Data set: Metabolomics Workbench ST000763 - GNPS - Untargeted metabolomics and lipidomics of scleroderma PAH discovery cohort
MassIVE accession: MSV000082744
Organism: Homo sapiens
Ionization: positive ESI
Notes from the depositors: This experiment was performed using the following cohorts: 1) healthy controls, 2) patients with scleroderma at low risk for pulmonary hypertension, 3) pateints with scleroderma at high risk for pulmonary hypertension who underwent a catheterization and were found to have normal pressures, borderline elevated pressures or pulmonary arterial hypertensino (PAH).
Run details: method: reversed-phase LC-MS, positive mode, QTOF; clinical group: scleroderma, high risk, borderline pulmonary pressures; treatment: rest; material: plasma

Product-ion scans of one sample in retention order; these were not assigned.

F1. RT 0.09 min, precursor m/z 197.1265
71.942 2
84.053 3
88.111 4
96.048 3
113.035 47
113.073 4
113.951 6
114.955 4
115.084 4
127.082 2
137.907 9
138.049 2
141.091 8
152.930 13
154.981 2
155.057 7
155.080 41
155.102 3
155.113 3
155.981 6
169.891 4
197.130 100

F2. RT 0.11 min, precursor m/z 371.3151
57.073 5
59.062 100
84.084 21
88.074 5
88.116 17
100.113 43
101.059 11
101.111 14
111.046 13
128.959 8
129.053 36
226.123 11
230.111 5
241.173 14
268.262 6
272.153 12
272.168 9
310.900 18
326.288 52
354.169 23
354.238 13
371.316 88

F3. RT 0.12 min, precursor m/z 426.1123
83.087 17
88.113 3
100.113 100
101.110 3
156.071 4
170.084 3
319.935 4
323.936 4
327.180 13
327.289 3
338.970 4
341.013 4
354.866 7
426.112 65

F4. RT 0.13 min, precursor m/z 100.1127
53.039 4
55.055 100
83.084 67
100.109 51

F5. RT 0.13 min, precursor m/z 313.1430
91.056 75
100.114 3
149.022 100
205.086 25
214.155 2
239.067 8
252.995 2
271.934 3
313.147 53

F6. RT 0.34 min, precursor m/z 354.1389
59.050 7
100.108 2
103.071 2
131.028 100
171.057 3
189.067 10
247.107 33
265.117 4
281.079 25
317.044 6
337.097 10

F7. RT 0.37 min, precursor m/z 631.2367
136.940 11
138.938 25
202.969 17
220.941 21
284.972 36
286.970 33
292.875 11
294.869 10
299.139 27
300.943 16
302.944 64
368.977 11
384.948 16
448.979 22
450.979 25
466.951 100
513.211 14
530.986 17
532.812 11
532.980 25
548.955 53
631.239 72

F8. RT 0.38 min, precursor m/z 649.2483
112.895 6
136.939 9
218.942 7
234.916 4
292.876 12
294.868 6
299.137 27
300.942 5
301.117 12
302.944 4
316.917 11
319.128 4
371.123 4
387.100 5
429.172 4
469.084 4
513.219 5
531.226 7
551.004 5
551.193 4
631.237 10
649.247 100

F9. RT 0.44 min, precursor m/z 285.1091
120.967 7
154.068 1
155.072 1
170.091 2
171.092 1
172.097 1
183.068 2
187.122 2
198.089 5
199.086 3
200.096 3
202.969 17
213.070 1
215.116 4
225.101 1
226.085 4
227.082 2
228.088 11
242.105 1
243.112 32
257.125 1
285.111 100

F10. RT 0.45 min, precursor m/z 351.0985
59.063 2
100.113 1
104.994 2
108.091 3
136.941 3
152.068 1
186.993 7
197.125 2
238.121 2
252.925 1
253.118 1
262.985 1
268.107 2
268.161 4
268.996 18
269.036 2
269.120 6
269.137 11
288.892 1
291.088 6
291.119 8
351.100 100

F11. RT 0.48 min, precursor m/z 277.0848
98.976 4
152.063 2
157.015 4
157.032 1
157.047 2
160.900 1
195.140 1
199.025 2
216.980 2
217.052 4
217.071 1
219.170 2
235.120 2
235.149 1
235.172 1
260.114 1
277.085 100

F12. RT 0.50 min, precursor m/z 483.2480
69.055 2
97.077 77
100.114 4
218.943 8
269.141 12
284.178 4
319.097 10
341.062 5
362.914 5
363.157 8
378.951 5
384.117 5
409.170 9
412.278 3
415.220 11
423.065 6
423.095 9
423.232 9
425.121 19
425.141 48
483.245 100

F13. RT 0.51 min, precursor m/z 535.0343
188.074 10
293.951 5
301.978 8
302.988 14
347.978 4
348.973 12
414.951 6
431.141 2
437.185 3
452.916 3
452.936 2
453.166 100
475.177 2
499.060 3
535.036 89

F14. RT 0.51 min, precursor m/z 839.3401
425.136 38
453.167 100
839.339 15

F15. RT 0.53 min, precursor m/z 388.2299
79.056 5
88.114 6
93.070 4
100.080 5
100.112 4
105.070 100
106.073 54
113.059 4
120.052 5
121.064 17
122.069 11
129.055 7
147.068 4
160.096 3
267.120 4
268.126 9
282.107 4
370.172 6
371.214 4
371.238 4
371.319 5
388.232 63

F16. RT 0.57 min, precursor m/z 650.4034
119.086 4
203.142 2
219.174 61
236.136 2
415.214 15
432.237 2
437.193 3
453.164 2
454.169 2
650.404 100

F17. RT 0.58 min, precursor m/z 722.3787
308.175 100
415.217 3
432.234 2
437.192 53
438.196 9
453.158 3
453.176 2
454.170 2

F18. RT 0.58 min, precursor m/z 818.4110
119.085 12
135.080 3
267.121 2
281.137 6
387.180 25
404.207 15
415.212 100
432.239 49
818.412 28

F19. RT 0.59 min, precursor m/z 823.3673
409.162 24
437.194 100
823.365 31

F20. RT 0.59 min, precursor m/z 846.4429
119.085 14
135.080 6
281.138 13
295.118 4
397.202 4
415.210 100
432.237 52
846.440 19

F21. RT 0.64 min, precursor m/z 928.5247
415.211 5
513.180 10
514.182 12
514.317 100
868.365 3
928.523 2

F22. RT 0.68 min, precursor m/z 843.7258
263.126 3
415.208 100
416.209 62
428.267 13
429.252 9
429.264 24
429.283 8
429.295 39
429.338 9
432.234 35
437.191 84
453.170 81
799.420 6

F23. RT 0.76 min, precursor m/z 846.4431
119.085 10
135.080 4
281.138 9
295.117 2
397.201 2
415.210 100
432.237 24
846.440 12

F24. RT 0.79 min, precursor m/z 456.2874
59.063 18
60.067 4
88.077 60
88.113 77
89.061 6
100.114 6
133.087 9
177.109 5
235.210 5
245.215 6
287.245 6
289.212 5
305.255 8
327.205 13
358.946 6
361.304 8
375.323 18
385.307 26
403.321 60
421.334 72
439.249 6
439.335 100

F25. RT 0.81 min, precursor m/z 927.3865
379.105 2
453.158 22
513.120 2
513.179 100
513.352 2
867.359 70
927.383 71

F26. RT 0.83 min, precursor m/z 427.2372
59.063 20
100.113 14
101.112 4
119.088 3
177.116 2
366.963 3
391.315 3
409.305 3
410.326 6
427.235 100

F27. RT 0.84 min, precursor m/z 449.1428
151.012 4
163.017 4
260.991 6
337.026 43
393.084 100
395.331 2
431.344 6
431.355 7

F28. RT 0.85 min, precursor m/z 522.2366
260.994 4
337.021 10
393.086 46
437.192 5
449.149 100
460.185 2
466.176 2
505.215 13
522.238 20

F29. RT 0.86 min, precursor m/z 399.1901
55.062 3
100.115 10
101.093 3
119.087 25
120.090 3
133.064 5
147.079 3
175.016 3
185.134 3
199.070 16
227.047 18
235.145 9
256.963 11
279.118 4
283.108 7
287.067 19
299.162 17
338.955 6
338.973 16
343.129 100
381.317 3
399.195 86

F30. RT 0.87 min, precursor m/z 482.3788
100.114 32
119.085 9
133.100 5
249.111 7
279.232 19
283.175 11
301.213 6
303.235 6
305.246 6
321.255 5
365.317 5
383.328 10
387.324 16
393.318 13
401.342 31
411.324 35
422.222 19
429.334 66
429.353 16
447.346 100
465.360 93
482.375 73

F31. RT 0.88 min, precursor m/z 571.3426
100.111 7
101.116 6
119.084 5
377.053 2
386.200 5
437.191 4
451.210 5
454.233 2
455.163 3
472.227 6
486.193 3
511.114 24
511.140 2
511.157 12
511.253 2
513.186 3
518.404 2
535.159 5
535.352 6
536.399 3
554.422 7
571.346 100

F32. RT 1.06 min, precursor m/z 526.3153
100.114 14
119.093 2
177.061 8
207.158 3
239.153 3
249.181 7
260.142 3
267.197 4
279.229 3
293.142 2
327.200 7
341.185 3
365.142 10
385.261 3
427.219 19
468.286 3
473.365 7
491.372 22
493.313 6
509.303 2
509.365 12
526.312 100

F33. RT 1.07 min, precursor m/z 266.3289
59.054 32
73.032 22
85.045 18
88.080 6
97.042 19
97.065 13
98.983 38
115.076 7
123.018 28
123.058 42
140.043 38
140.068 15
143.147 23
155.046 32
164.077 16
165.100 33
181.016 39
182.093 9
183.190 60
211.109 70
224.142 43
249.173 100

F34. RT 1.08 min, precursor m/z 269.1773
57.072 3
80.975 4
82.979 3
98.984 100
99.991 3
100.989 96
155.046 9
156.048 10
157.050 19
212.114 8
213.113 29
269.176 50

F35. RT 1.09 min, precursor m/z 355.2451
88.077 10
88.114 100
89.079 8
89.116 48
98.985 14
155.048 5
211.109 5
212.111 3
267.174 7
268.177 17
355.245 21

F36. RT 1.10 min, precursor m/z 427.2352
59.062 23
100.114 7
101.114 9
115.101 2
119.086 7
133.064 4
136.928 2
138.928 3
161.124 3
189.118 1
196.950 2
249.052 3
255.016 2
289.146 3
310.176 3
311.080 4
367.131 2
367.147 11
368.227 2
371.154 8
395.191 2
427.237 100

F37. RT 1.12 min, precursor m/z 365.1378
58.070 15
98.978 2
99.092 38
118.919 16
136.931 86
192.994 44
196.953 54
199.017 5
214.960 14
222.122 4
238.199 5
244.982 3
249.059 27
253.012 23
253.023 7
264.140 3
278.153 6
282.142 8
309.078 44
327.089 5
347.273 3
365.141 100

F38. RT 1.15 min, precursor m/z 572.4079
219.173 100
305.129 7
306.130 9
306.243 87
512.277 3
537.403 2
555.410 7
555.436 2

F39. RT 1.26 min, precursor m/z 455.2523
59.063 35
100.114 4
101.115 2
119.085 11
133.065 2
283.178 4
284.175 4
291.159 1
356.204 2
368.189 2
368.212 3
377.340 2
391.352 2
395.153 3
395.348 4
397.202 4
401.341 6
402.315 1
419.352 5
437.356 4
438.352 5
455.252 100

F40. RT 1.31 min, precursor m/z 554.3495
100.114 11
119.087 4
263.230 1
371.101 1
371.236 1
397.210 2
413.266 11
455.246 14
455.281 1
483.225 2
483.253 2
496.325 1
496.350 1
501.391 8
503.174 2
507.244 2
519.407 12
537.339 2
537.411 9
542.318 5
544.351 2
554.345 100

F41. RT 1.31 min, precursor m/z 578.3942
104.108 2
184.074 12
502.329 6
520.339 100
578.391 15

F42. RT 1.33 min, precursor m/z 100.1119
53.042 5
55.058 100
83.087 73
100.114 57

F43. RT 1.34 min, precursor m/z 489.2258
59.064 22
74.096 1
77.041 1
100.111 2
105.075 2
119.087 2
120.090 1
133.064 2
134.066 2
135.083 1
233.119 1
249.112 4
369.170 5
416.221 3
431.188 2
472.277 4
472.286 10
489.228 100

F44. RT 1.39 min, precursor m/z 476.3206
74.098 57
310.152 2
431.175 37
435.118 1
458.379 1
459.277 3
476.323 100

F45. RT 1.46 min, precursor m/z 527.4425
59.062 22
100.111 1
113.096 1
125.106 3
219.173 2
240.105 1
263.125 1
386.280 2
425.195 3
425.211 1
426.153 3
426.214 2
428.211 1
428.345 1
467.132 1
468.263 1
481.413 1
484.259 1
492.377 1
509.285 3
510.306 1
527.443 100

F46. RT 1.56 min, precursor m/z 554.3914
104.108 3
184.073 14
478.330 8
496.340 100
554.393 13

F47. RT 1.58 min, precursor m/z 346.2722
79.055 2
83.088 1
98.984 20
100.115 7
115.123 3
157.105 1
174.992 16
175.149 2
176.989 5
196.046 4
242.015 4
250.984 2
251.000 5
252.999 21
284.023 5
311.252 10
311.305 5
329.004 46
329.077 9
329.234 1
329.242 3
346.276 100

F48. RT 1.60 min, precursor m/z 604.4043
104.109 2
184.074 7
519.313 3
528.343 5
546.355 100

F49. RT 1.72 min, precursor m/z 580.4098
104.107 2
184.072 11
504.344 6
522.355 100
580.406 16

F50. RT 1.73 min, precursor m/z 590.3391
100.112 7
165.030 4
183.041 10
229.002 25
379.107 8
435.169 100
491.232 51
493.409 2
510.436 4
590.334 98

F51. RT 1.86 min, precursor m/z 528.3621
89.060 2
104.108 4
131.009 2
133.088 6
134.089 2
135.090 2
161.017 1
177.110 2
178.115 2
222.143 1
327.206 7
328.204 12
329.205 16
339.295 4
345.299 1
425.260 4
468.277 2
469.292 36
487.200 24
487.310 2
511.410 7
528.363 100

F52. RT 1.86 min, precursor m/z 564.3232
100.113 15
119.085 2
197.069 1
216.175 1
220.122 6
223.146 4
225.069 3
235.148 38
237.163 10
279.124 1
281.113 3
299.122 2
313.134 9
331.147 24
339.251 6
340.254 7
413.196 2
435.172 1
465.222 13
504.348 1
547.273 4
564.326 100

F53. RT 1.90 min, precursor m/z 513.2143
184.074 4
185.077 3
186.076 4
457.151 100
495.356 4
513.215 37

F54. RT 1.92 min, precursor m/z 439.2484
207.096 2
319.194 100
320.195 3
379.216 20
422.356 2
439.250 20

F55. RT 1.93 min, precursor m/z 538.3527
100.114 17
104.105 3
229.003 4
240.104 4
251.204 4
259.013 4
327.197 3
437.180 5
439.250 23
465.170 3
467.390 12
473.251 7
478.188 17
480.347 100
485.261 4
485.411 10
497.277 8
503.407 42
521.193 4
521.426 37
532.327 7
538.354 52

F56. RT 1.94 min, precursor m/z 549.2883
59.063 15
104.108 5
119.085 23
120.089 7
133.067 4
184.073 27
185.073 4
263.128 6
264.132 6
307.124 4
397.191 5
398.203 7
412.180 4
433.158 4
435.165 7
437.186 6
448.197 6
490.240 15
504.262 9
531.278 4
531.362 14
532.274 100

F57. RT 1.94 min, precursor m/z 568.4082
104.107 2
184.074 11
492.345 6
510.356 100
568.408 15

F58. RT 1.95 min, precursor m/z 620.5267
88.114 5
100.113 20
119.083 3
132.141 2
184.074 10
195.042 3
213.051 13
259.015 21
409.130 4
465.180 100
467.393 3
503.407 9
504.272 5
521.242 16
521.418 9
521.440 2
533.264 4
533.351 4
560.307 4
560.335 3
560.379 3
620.524 78

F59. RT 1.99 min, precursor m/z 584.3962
100.110 15
104.105 13
133.086 5
133.105 6
215.173 5
251.195 5
297.115 6
371.224 13
391.352 7
407.301 10
485.293 16
511.360 14
513.447 7
524.206 6
531.434 23
531.451 7
549.419 9
549.446 23
549.466 6
567.433 6
567.461 30
584.395 100

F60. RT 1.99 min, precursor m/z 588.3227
83.086 1
100.113 20
244.998 1
321.028 1
377.090 4
433.154 35
489.214 1
532.257 2
588.319 100

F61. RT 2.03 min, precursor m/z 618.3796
88.077 18
88.113 65
119.086 30
133.065 7
235.149 2
263.127 14
307.117 5
397.201 19
411.181 9
531.274 100

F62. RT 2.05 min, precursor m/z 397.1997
107.083 2
107.094 1
111.043 2
119.086 52
133.066 3
135.080 6
197.124 2
199.111 4
216.943 2
263.132 12
287.133 2
294.883 2
335.288 2
397.200 100

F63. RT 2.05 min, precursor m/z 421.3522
89.059 7
89.065 12
127.083 8
133.088 30
151.103 8
157.018 8
185.080 9
186.083 9
217.036 15
239.149 100
257.001 45
319.191 18
320.189 9
320.211 15
321.137 12
325.053 9
330.163 23
338.195 12
338.215 9
343.256 9
404.238 64
404.266 7
